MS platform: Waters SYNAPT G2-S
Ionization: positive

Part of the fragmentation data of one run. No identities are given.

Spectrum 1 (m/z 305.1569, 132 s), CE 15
305.157 100.0 / 209.873 13.5 / 207.877 3.1 / 227.879 2.1 / 188.869 2.0 / 190.064 1.9 / 98.060 1.7 / 189.870 1.6 / 270.059 1.6 / 203.026 1.5 / 204.829 1.5 / 299.933 1.5 / 229.881 1.4 / 229.875 1.4

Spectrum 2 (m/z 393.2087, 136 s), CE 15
393.209 100.0 / 371.148 1.9 / 287.826 1.8 / 381.660 1.5 / 98.110 1.4 / 265.189 1.4 / 200.892 1.3 / 156.866 1.3 / 208.131 1.2 / 345.773 1.2 / 88.014 1.1 / 388.237 1.1 / 328.152 0.9 / 352.176 0.9

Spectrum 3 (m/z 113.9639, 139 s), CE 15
114.089 100.0

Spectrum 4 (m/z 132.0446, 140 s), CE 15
50.029 100.0 / 89.867 78.6 / 105.097 76.8 / 104.053 73.2 / 98.104 58.9 / 78.020 53.6 / 126.991 51.5 / 95.129 46.4 / 92.977 46.1 / 94.120 42.4 / 78.942 41.1 / 106.886 41.1 / 100.020 39.3 / 64.903 35.7

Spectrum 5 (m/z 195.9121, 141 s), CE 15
114.041 100.0 / 153.913 83.0 / 180.034 79.2 / 95.059 52.8 / 113.940 52.8 / 128.065 49.0 / 56.964 43.4 / 140.891 41.5 / 88.953 37.7 / 113.963 35.8 / 87.947 34.9 / 139.868 34.0 / 72.937 32.1 / 138.954 30.2

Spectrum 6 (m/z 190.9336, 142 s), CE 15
133.073 100.0 / 132.905 83.6 / 152.902 65.6 / 150.913 52.4 / 110.973 52.1 / 93.069 42.6 / 125.867 36.1 / 146.896 34.4 / 146.060 31.2 / 79.051 29.0 / 121.837 26.2 / 167.000 26.2 / 152.918 24.6 / 86.021 22.9

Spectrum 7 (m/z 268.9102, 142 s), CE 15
164.921 100.0 / 132.904 98.6 / 212.883 82.7 / 178.127 71.0 / 155.861 62.4 / 127.993 58.0 / 186.885 51.6 / 116.910 50.8 / 165.069 49.3 / 196.921 46.4 / 191.918 42.1 / 186.892 41.3 / 124.883 39.2 / 212.871 39.2

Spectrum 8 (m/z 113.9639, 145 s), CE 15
100.446 100.0 / 75.180 86.9 / 75.903 82.6 / 105.259 73.9 / 57.192 60.8

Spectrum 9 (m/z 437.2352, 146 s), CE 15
437.233 100.0 / 437.241 29.4 / 261.328 8.0 / 393.265 5.0 / 397.190 4.5 / 174.020 4.2 / 174.984 4.1 / 353.195 4.0 / 360.243 3.7 / 366.107 3.7 / 294.852 3.5 / 182.078 3.4 / 395.917 3.1 / 410.101 3.1

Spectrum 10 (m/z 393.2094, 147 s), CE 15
234.173 100.0 / 384.894 90.1 / 206.189 66.2 / 127.955 54.9 / 182.060 54.9 / 294.854 47.9 / 120.058 46.5 / 233.876 45.1 / 239.113 43.7 / 215.040 42.3 / 350.995 42.3 / 150.026 42.0 / 312.992 40.8 / 178.895 39.4

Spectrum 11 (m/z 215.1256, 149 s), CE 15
116.931 100.0 / 56.965 55.8 / 99.046 49.2 / 105.003 44.1 / 118.921 42.6 / 139.863 39.4 / 117.933 37.7 / 194.912 37.7 / 185.928 36.1 / 144.086 34.4 / 152.952 32.8 / 114.954 32.3 / 135.044 31.2 / 68.964 27.4

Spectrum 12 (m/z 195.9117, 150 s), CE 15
163.955 100.0 / 143.077 76.4 / 151.113 76.4 / 150.913 70.9 / 88.953 67.3 / 136.930 58.2 / 138.965 57.4 / 72.936 56.3 / 132.901 52.7 / 121.065 49.0 / 127.031 47.3 / 143.068 47.3 / 138.969 46.3 / 140.986 36.4

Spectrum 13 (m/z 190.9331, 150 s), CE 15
109.968 100.0 / 132.907 95.0 / 129.072 84.4 / 112.957 71.1 / 150.918 66.7 / 135.043 50.9 / 176.062 46.5 / 81.997 44.4 / 170.916 44.4 / 107.049 42.2 / 164.045 37.2 / 116.048 31.1

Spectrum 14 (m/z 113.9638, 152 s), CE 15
91.890 100.0 / 64.076 88.5 / 108.115 69.2

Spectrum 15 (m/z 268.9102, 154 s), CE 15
251.120 100.0 / 236.094 77.1 / 251.115 67.8 / 169.103 62.2 / 182.890 49.5 / 117.938 48.3 / 145.012 46.0 / 180.917 42.6 / 166.931 41.4 / 221.073 39.1 / 84.960 36.8 / 134.990 36.8 / 164.038 35.7 / 206.086 34.5

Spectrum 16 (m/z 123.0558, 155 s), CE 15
78.034 100.0 / 95.061 67.2 / 78.030 48.3

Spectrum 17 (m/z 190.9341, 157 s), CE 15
107.049 100.0 / 135.046 98.1 / 122.059 92.6 / 96.983 87.1 / 133.054 85.2 / 79.054 74.1 / 148.080 57.4 / 109.050 48.1 / 106.067 42.6 / 146.095 40.7 / 146.071 35.2 / 108.003 31.5 / 133.896 29.6 / 67.936 27.8

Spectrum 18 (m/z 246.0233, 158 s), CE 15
149.908 100.0 / 167.917 65.4 / 150.914 39.9 / 147.910 32.4 / 132.903 32.3 / 190.932 31.0 / 130.911 21.2 / 144.094 14.1 / 136.063 13.5 / 150.918 12.8 / 159.082 12.6 / 180.914 12.6 / 165.920 12.3 / 139.906 11.8

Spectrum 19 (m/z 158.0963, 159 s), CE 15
117.957 100.0 / 131.085 100.0 / 158.095 92.9 / 89.036 85.7 / 143.073 85.7 / 74.936 84.9 / 102.945 71.4 / 144.042 53.6

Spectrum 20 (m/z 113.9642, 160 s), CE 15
75.888 100.0 / 52.922 94.8 / 54.967 81.6 / 88.031 78.6 / 93.057 50.0

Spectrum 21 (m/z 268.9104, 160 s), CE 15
199.096 100.0 / 107.086 96.0 / 166.932 96.0 / 156.038 93.8 / 228.892 92.0 / 199.084 84.0 / 168.078 80.0 / 198.927 78.0 / 175.913 70.0 / 200.951 68.0 / 132.903 66.0 / 120.951 64.0 / 156.889 59.9 / 144.031 56.0

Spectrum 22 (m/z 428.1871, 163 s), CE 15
264.799 100.0 / 251.163 95.8 / 173.046 81.2 / 304.006 72.9 / 344.815 70.8 / 174.082 62.5 / 259.811 60.4 / 84.044 56.2 / 98.962 54.1 / 235.995 52.1 / 361.111 50.0 / 188.989 47.9 / 327.798 47.9 / 349.028 47.9

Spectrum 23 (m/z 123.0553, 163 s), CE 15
123.054 100.0

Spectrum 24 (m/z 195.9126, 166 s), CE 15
93.073 100.0 / 120.955 72.7 / 72.045 57.6 / 96.959 51.1 / 108.055 50.0 / 72.936 47.0 / 90.947 36.4 / 124.088 36.4 / 181.120 36.4 / 113.963 33.3 / 150.912 33.3 / 173.025 30.3 / 114.966 28.8 / 115.962 28.8

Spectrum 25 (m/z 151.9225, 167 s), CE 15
113.965 100.0 / 70.942 56.9 / 145.694 50.0 / 115.055 44.5

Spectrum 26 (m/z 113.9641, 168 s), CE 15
89.017 100.0 / 98.885 70.4 / 70.900 61.1 / 94.116 61.1 / 105.035 38.9 / 75.889 35.2 / 90.942 29.2

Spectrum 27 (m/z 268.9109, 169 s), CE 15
128.061 100.0 / 159.013 49.6 / 177.017 45.3 / 179.849 42.7 / 132.902 41.0 / 232.024 38.9 / 187.892 38.5 / 188.160 36.7 / 134.987 35.9 / 167.915 35.9 / 151.992 34.2 / 183.091 34.2 / 187.838 33.3 / 252.317 24.8

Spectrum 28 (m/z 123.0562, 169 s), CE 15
123.054 100.0 / 123.059 66.2 / 96.052 33.2

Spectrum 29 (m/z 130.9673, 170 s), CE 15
119.584 100.0

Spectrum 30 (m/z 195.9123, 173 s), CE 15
72.936 100.0 / 188.127 89.1 / 81.953 69.7 / 161.201 53.4 / 74.083 52.1 / 82.984 47.9 / 174.985 45.2 / 156.965 45.1 / 175.207 42.5 / 179.213 38.4 / 115.938 35.6 / 158.935 35.6 / 116.929 34.3 / 165.077 32.9

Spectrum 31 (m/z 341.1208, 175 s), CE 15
95.084 100.0 / 258.846 68.0 / 79.056 62.6 / 255.879 60.0 / 262.098 56.0 / 182.097 52.0 / 225.120 49.3 / 227.041 48.0 / 262.807 46.7 / 321.762 45.3 / 167.040 44.0 / 179.105 41.3 / 165.091 38.7 / 166.033 38.7

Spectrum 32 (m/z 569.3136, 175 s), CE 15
569.313 100.0 / 393.456 2.3 / 442.932 2.2 / 469.934 1.9 / 426.361 1.9 / 446.394 1.8 / 464.932 1.7 / 543.150 1.6 / 155.082 1.5 / 527.302 1.5 / 440.690 1.4 / 205.241 1.4 / 526.710 1.3 / 156.090 1.3

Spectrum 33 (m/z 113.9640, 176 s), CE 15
74.922 100.0 / 95.051 88.9 / 84.905 75.5 / 56.968 62.2 / 67.996 62.2 / 98.114 53.3 / 58.004 51.1 / 68.079 48.9 / 67.066 44.4 / 95.888 43.8 / 61.071 43.6 / 64.061 42.2 / 111.086 42.2 / 90.037 37.3

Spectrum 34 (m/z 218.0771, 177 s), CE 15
143.074 100.0 / 159.024 74.3 / 156.971 64.8 / 91.055 63.5 / 201.087 45.9 / 202.139 41.9 / 216.033 41.9 / 128.062 36.5 / 113.965 36.4 / 92.049 32.4 / 149.929 31.1 / 132.904 27.0 / 137.001 27.0 / 205.086 26.9

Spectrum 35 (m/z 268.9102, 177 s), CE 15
97.992 100.0 / 166.934 49.2 / 253.106 46.3 / 161.041 40.3 / 185.884 34.3 / 148.938 33.6 / 158.888 32.8 / 223.115 32.8 / 172.863 31.3 / 97.986 29.9 / 114.968 26.1 / 153.862 24.6 / 233.846 22.4 / 196.075 20.2

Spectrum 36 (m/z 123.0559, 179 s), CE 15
123.056 100.0 / 84.947 24.0

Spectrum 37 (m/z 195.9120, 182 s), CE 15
105.000 100.0 / 138.968 95.6 / 156.973 64.5 / 120.957 62.2 / 154.046 51.1 / 97.971 50.5 / 139.054 44.4 / 90.869 40.0 / 100.941 40.0 / 113.965 37.8 / 136.047 35.5

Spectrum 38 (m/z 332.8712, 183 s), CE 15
249.836 100.0 / 233.829 62.6 / 249.827 61.5 / 232.831 48.9 / 91.053 30.3 / 132.904 30.3 / 159.067 30.3 / 235.852 26.1 / 250.826 25.1 / 268.842 24.7 / 226.832 24.0 / 248.838 24.0 / 293.859 22.8 / 187.831 20.2

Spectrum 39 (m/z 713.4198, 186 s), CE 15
713.420 100.0 / 216.122 51.5 / 298.201 25.3 / 499.305 25.0 / 159.064 20.3 / 500.304 8.8 / 99.044 6.3 / 81.068 4.8 / 123.115 4.6 / 324.212 3.9 / 217.126 3.5 / 102.092 3.4 / 324.224 3.4 / 242.135 3.2

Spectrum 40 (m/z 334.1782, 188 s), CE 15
120.058 100.0 / 122.055 45.2 / 132.082 10.8 / 95.088 9.9 / 146.073 9.6 / 123.116 9.4 / 115.042 9.1 / 121.062 8.3 / 187.967 7.9 / 251.841 7.4 / 162.823 6.8 / 177.049 6.4 / 124.120 6.2 / 67.076 6.1

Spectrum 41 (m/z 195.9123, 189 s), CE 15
168.932 100.0 / 130.094 61.0 / 149.949 59.3 / 150.835 49.1 / 120.081 44.1 / 89.939 42.4 / 78.040 33.9 / 96.961 33.9 / 74.099 28.8 / 121.083 27.1 / 72.936 25.4 / 122.949 25.4 / 138.961 23.7

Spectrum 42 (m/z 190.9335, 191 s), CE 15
132.903 100.0 / 104.955 39.7 / 107.048 30.5 / 135.043 25.3 / 150.914 23.7 / 152.985 23.6 / 122.967 22.0 / 168.926 22.0 / 149.908 20.3 / 77.038 18.6 / 95.071 16.1 / 105.003 15.3 / 109.970 14.4 / 108.960 12.7

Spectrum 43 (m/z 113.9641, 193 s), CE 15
94.868 100.0 / 85.079 97.6 / 99.943 89.6 / 94.067 87.1 / 89.908 83.6 / 107.881 66.2 / 80.068 52.2 / 89.065 52.2

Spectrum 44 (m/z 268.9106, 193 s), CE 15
118.926 100.0 / 145.077 73.0 / 251.793 73.0 / 155.858 72.3 / 229.052 69.7 / 103.966 54.0 / 184.115 46.0 / 188.966 41.6 / 132.906 36.0 / 139.864 36.0 / 184.091 30.3 / 158.897 29.2 / 130.909 28.1 / 266.793 28.1

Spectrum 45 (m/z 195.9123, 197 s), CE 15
156.967 100.0 / 90.087 77.1 / 72.938 60.5 / 117.933 52.8 / 156.893 49.0 / 169.082 45.3 / 107.050 43.4 / 104.027 35.8 / 113.964 32.1 / 141.068 28.3 / 72.935 15.1

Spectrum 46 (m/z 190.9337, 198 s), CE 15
133.102 100.0 / 132.905 93.0 / 107.047 91.2 / 148.900 64.9 / 174.092 49.1 / 149.908 36.5 / 134.853 34.8

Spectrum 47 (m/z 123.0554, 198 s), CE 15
106.028 100.0 / 121.145 93.8

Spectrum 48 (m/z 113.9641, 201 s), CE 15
50.071 100.0 / 101.113 53.1 / 97.950 44.9 / 74.064 42.8 / 88.044 42.8 / 59.934 38.8

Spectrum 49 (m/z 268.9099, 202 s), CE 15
167.916 100.0 / 182.095 76.0 / 150.912 56.0 / 183.937 54.7 / 229.897 53.3 / 116.932 42.7 / 149.905 42.7 / 186.035 42.7 / 246.079 42.7 / 210.886 41.3 / 170.099 36.0 / 218.921 34.7 / 120.037 32.0 / 182.936 32.0

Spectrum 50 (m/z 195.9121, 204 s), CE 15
174.855 100.0 / 72.938 72.3 / 105.973 48.7 / 103.941 38.6 / 104.911 33.6 / 129.160 32.8 / 168.064 28.6 / 111.969 26.0 / 152.034 26.0 / 166.162 26.0 / 129.069 25.2 / 187.965 25.2 / 81.927 24.4 / 59.888 23.5

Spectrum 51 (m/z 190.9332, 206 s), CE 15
132.906 100.0 / 165.069 94.5 / 135.048 91.7 / 117.069 80.6 / 105.067 77.8 / 187.915 75.0 / 112.950 69.5 / 107.051 63.9 / 175.097 63.3 / 150.984 47.3 / 99.034 44.5 / 135.008 44.5 / 156.874 41.7 / 135.143 38.9

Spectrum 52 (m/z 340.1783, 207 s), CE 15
251.020 100.0 / 323.335 80.4 / 91.054 72.5 / 282.952 70.6 / 324.057 70.6 / 195.821 68.6 / 244.812 68.6 / 248.830 62.7 / 213.816 60.8 / 210.033 54.9 / 170.940 52.9 / 189.867 49.0 / 201.892 49.0 / 218.873 49.0

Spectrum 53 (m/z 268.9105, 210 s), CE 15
126.948 100.0 / 134.888 100.0 / 187.018 91.8 / 210.876 89.8 / 112.898 81.6 / 192.869 77.5 / 109.985 73.5 / 84.954 71.4 / 170.891 71.4 / 171.936 69.4 / 200.837 69.4 / 149.908 65.3 / 132.903 59.2 / 209.935 57.1

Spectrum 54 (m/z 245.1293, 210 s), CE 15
120.081 100.0 / 171.985 36.5 / 160.045 34.4 / 147.912 32.3 / 149.091 18.2 / 175.008 15.1 / 205.004 14.1 / 124.089 13.9 / 94.079 12.5 / 154.894 12.5 / 172.995 12.0 / 165.920 10.4 / 179.001 10.4 / 154.073 10.4

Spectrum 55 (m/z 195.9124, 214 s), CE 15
72.937 100.0 / 110.975 91.2 / 113.963 60.4 / 117.106 56.1 / 136.970 41.7 / 175.899 36.2 / 116.976 34.1 / 98.961 33.0 / 134.082 31.9 / 117.961 18.7 / 121.951 18.7 / 104.947 17.6

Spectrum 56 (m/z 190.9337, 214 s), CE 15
132.904 100.0 / 135.042 80.9 / 107.048 52.3 / 110.977 23.8 / 135.107 22.2

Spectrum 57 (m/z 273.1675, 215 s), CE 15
273.164 100.0 / 132.904 94.8 / 148.911 45.2 / 168.924 42.2 / 172.861 42.2 / 130.064 41.5 / 150.908 40.0 / 99.959 39.3 / 198.931 31.9 / 167.919 23.7 / 72.937 20.3 / 183.934 19.3 / 72.940 19.2 / 130.902 18.5

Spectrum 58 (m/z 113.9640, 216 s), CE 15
108.920 100.0 / 68.908 47.4 / 78.910 30.2 / 89.075 27.9 / 61.999 25.6 / 57.056 23.3 / 66.087 21.8 / 51.987 17.4 / 81.942 16.3

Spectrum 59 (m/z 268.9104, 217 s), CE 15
148.921 100.0 / 166.939 87.6 / 210.881 70.4 / 139.867 49.4 / 155.860 40.7 / 194.905 39.5 / 96.935 37.0 / 145.068 37.0 / 219.115 37.0 / 113.977 35.8 / 136.954 35.8 / 219.789 35.8 / 166.977 34.6 / 141.959 32.1

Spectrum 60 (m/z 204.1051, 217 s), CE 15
124.967 100.0 / 175.922 90.7 / 98.958 88.1 / 104.960 87.6 / 71.931 84.5 / 159.939 81.3 / 171.936 78.2 / 158.095 68.8 / 98.962 66.8 / 167.036 65.7 / 118.065 62.6 / 178.137 59.5 / 166.932 56.3 / 166.956 56.3

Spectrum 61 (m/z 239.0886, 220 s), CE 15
156.889 100.0 / 132.904 71.8 / 159.881 62.4 / 184.949 47.1 / 237.115 45.9 / 95.016 41.2 / 134.912 41.2 / 152.907 38.8 / 108.042 36.5 / 135.997 34.1 / 152.046 31.8 / 156.897 30.6 / 155.858 29.4 / 134.903 24.7

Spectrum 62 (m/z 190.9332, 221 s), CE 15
132.904 100.0 / 107.961 39.5 / 71.930 37.9 / 70.972 36.2 / 122.970 29.7 / 152.917 24.7 / 155.200 23.1 / 134.901 19.8 / 135.041 18.7 / 107.049 14.8 / 189.071 14.8 / 172.225 14.0 / 81.898 13.2 / 51.983 12.4

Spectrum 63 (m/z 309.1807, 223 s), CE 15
209.873 100.0 / 250.900 34.6 / 227.884 32.1 / 210.887 7.8 / 120.058 7.5 / 228.892 7.4 / 268.909 7.1 / 216.124 6.2 / 192.871 5.9 / 210.873 4.5 / 210.880 4.2 / 99.044 3.4 / 245.897 3.4 / 228.880 3.2

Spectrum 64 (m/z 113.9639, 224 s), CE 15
68.066 100.0 / 84.980 63.0 / 94.093 58.4 / 79.994 32.3 / 96.031 32.3 / 95.890 26.1 / 97.956 25.4 / 72.938 24.6 / 86.123 23.1 / 52.046 23.1

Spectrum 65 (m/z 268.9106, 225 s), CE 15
158.908 100.0 / 266.246 91.9 / 183.083 82.3 / 264.802 74.2 / 254.059 72.6 / 182.933 70.9 / 197.879 67.7 / 207.899 67.7 / 166.932 64.5 / 192.917 54.8 / 152.966 53.2 / 132.928 45.2 / 170.910 45.2 / 174.872 45.2

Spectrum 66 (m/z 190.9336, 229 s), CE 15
135.043 100.0 / 71.919 62.8 / 132.995 60.4 / 130.931 52.3 / 149.945 50.0 / 79.947 47.7 / 150.916 43.0 / 181.182 41.9 / 121.971 37.2 / 182.901 36.0 / 178.074 34.9 / 133.913 34.6 / 109.080 30.2 / 132.903 29.1

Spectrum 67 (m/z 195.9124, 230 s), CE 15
118.927 100.0 / 117.931 83.3 / 138.951 83.3 / 157.088 79.2 / 72.935 58.3 / 112.923 58.3 / 114.967 58.3

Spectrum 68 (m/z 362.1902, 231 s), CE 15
232.138 100.0 / 145.102 86.4 / 362.187 81.5 / 227.860 69.1 / 150.986 60.5 / 163.984 54.3 / 126.950 50.6 / 133.908 49.4 / 157.075 46.9 / 173.109 43.2 / 263.121 40.7 / 187.853 38.3 / 262.823 38.3 / 197.840 34.6

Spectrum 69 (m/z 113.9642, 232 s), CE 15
58.929 100.0 / 86.037 82.7 / 98.040 45.3 / 57.889 43.4 / 92.869 37.7 / 105.112 36.9 / 57.900 35.8 / 80.921 29.7

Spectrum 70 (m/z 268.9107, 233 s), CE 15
169.935 100.0 / 185.881 90.6 / 173.872 90.3 / 210.878 87.1 / 226.998 79.1 / 210.941 75.8 / 231.051 74.2 / 105.070 66.1 / 152.906 61.3 / 153.865 59.7 / 229.891 54.8 / 99.018 53.2 / 222.864 51.6 / 134.095 48.4

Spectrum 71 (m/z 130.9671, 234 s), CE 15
92.050 100.0 / 72.938 62.6

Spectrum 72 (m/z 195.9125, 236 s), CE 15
193.116 100.0 / 111.141 76.6 / 72.988 69.1 / 157.969 64.2 / 128.113 56.8 / 161.957 53.1 / 122.067 50.6 / 114.050 44.4 / 192.877 43.2 / 137.093 42.0 / 192.908 42.0 / 160.013 39.5 / 193.228 35.8 / 108.077 31.8

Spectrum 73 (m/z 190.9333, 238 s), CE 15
70.941 100.0 / 132.901 84.1 / 156.042 68.2 / 107.047 45.5 / 135.045 43.2 / 150.918 43.2 / 133.906 38.6

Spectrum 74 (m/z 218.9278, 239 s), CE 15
132.903 100.0 / 120.953 85.1 / 190.089 53.7 / 143.074 43.3 / 179.035 41.8 / 130.895 41.7 / 133.910 37.3 / 128.066 35.8 / 176.059 32.8 / 131.919 28.4 / 111.894 24.8 / 96.963 23.9 / 209.875 23.9 / 115.944 22.4

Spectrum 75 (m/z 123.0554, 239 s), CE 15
123.053 100.0 / 105.045 42.0 / 88.534 14.0

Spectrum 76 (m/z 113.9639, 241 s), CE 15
71.006 100.0 / 78.917 64.1 / 68.079 59.0 / 75.055 56.4 / 62.929 53.9 / 97.060 48.7 / 62.964 48.4 / 105.878 46.1 / 83.065 45.9 / 92.079 38.4 / 85.063 37.4

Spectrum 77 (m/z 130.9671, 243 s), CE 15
117.961 100.0 / 84.031 84.6 / 100.266 41.0

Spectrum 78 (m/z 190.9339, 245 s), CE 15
107.048 100.0 / 174.858 40.3 / 104.958 33.8 / 132.908 31.2 / 154.081 24.7 / 135.098 22.1 / 151.023 19.5 / 135.042 18.2

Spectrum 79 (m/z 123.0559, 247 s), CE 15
119.319 100.0 / 92.163 70.1

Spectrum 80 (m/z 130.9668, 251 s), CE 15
77.039 100.0 / 103.351 64.3 / 103.055 46.4 / 114.649 44.7 / 57.936 39.3

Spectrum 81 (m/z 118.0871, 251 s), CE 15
118.085 100.0

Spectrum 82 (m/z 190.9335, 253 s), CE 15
135.046 100.0 / 134.893 52.4 / 115.862 45.1 / 156.050 37.5 / 132.908 33.1 / 128.063 27.6 / 114.972 26.7 / 171.968 22.1 / 132.903 20.5 / 166.932 18.4 / 142.930 17.5 / 154.054 17.5 / 156.057 15.6 / 77.099 14.7

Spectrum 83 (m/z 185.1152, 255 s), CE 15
120.079 100.0 / 146.895 100.0 / 126.898 85.7 / 76.932 75.0 / 132.081 71.4 / 142.988 64.3 / 150.913 53.6

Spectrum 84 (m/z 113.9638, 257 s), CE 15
74.958 100.0 / 74.883 91.2 / 112.032 48.7 / 61.045 43.8 / 87.928 36.8 / 102.911 35.1 / 63.061 33.3 / 78.899 33.3 / 111.062 33.3 / 83.915 33.0 / 99.012 29.2 / 62.936 28.1 / 51.008 26.3 / 86.985 24.6

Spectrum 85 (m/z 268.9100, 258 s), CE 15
110.035 100.0 / 155.024 89.2 / 187.020 52.7 / 170.147 51.3 / 158.888 50.0 / 180.923 48.7 / 238.078 44.6 / 90.907 43.2 / 151.919 41.9 / 158.001 37.8 / 212.883 36.5 / 171.065 33.8 / 174.819 33.8 / 258.150 32.4

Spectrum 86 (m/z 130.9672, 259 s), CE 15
97.954 100.0 / 113.965 46.3 / 101.131 34.7 / 103.054 33.3

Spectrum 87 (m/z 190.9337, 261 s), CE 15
132.903 100.0 / 167.971 96.8 / 109.141 92.7 / 173.821 90.3 / 70.943 74.2 / 183.034 58.1 / 123.084 54.8 / 96.961 53.5 / 108.125 51.6 / 119.078 51.6 / 165.911 48.4 / 98.071 45.2

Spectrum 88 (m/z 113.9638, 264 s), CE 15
110.010 100.0 / 98.886 91.2 / 92.962 88.0 / 82.985 60.0

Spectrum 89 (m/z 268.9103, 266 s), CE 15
210.882 100.0 / 212.872 100.0 / 84.962 92.3 / 227.850 92.3 / 182.940 84.6 / 140.865 82.0 / 168.927 82.0 / 226.800 79.5 / 156.891 74.0 / 149.907 69.2 / 189.865 66.7 / 205.014 66.7 / 124.994 64.1 / 150.918 64.1

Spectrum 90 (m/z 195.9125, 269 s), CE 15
170.093 100.0 / 138.961 81.3 / 121.924 78.1 / 120.953 73.7 / 170.098 64.6 / 113.965 61.9 / 181.887 53.1 / 96.960 50.1 / 113.045 50.1 / 72.988 47.2 / 150.914 45.7 / 117.931 42.7 / 128.051 41.3 / 55.934 35.4

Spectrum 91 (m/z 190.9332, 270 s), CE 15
107.049 100.0 / 132.906 59.7 / 121.064 48.9 / 135.043 34.9 / 93.067 30.0 / 119.085 29.1 / 134.893 27.8 / 151.913 24.5 / 175.917 24.5 / 130.905 22.1 / 132.901 20.1 / 174.798 19.8
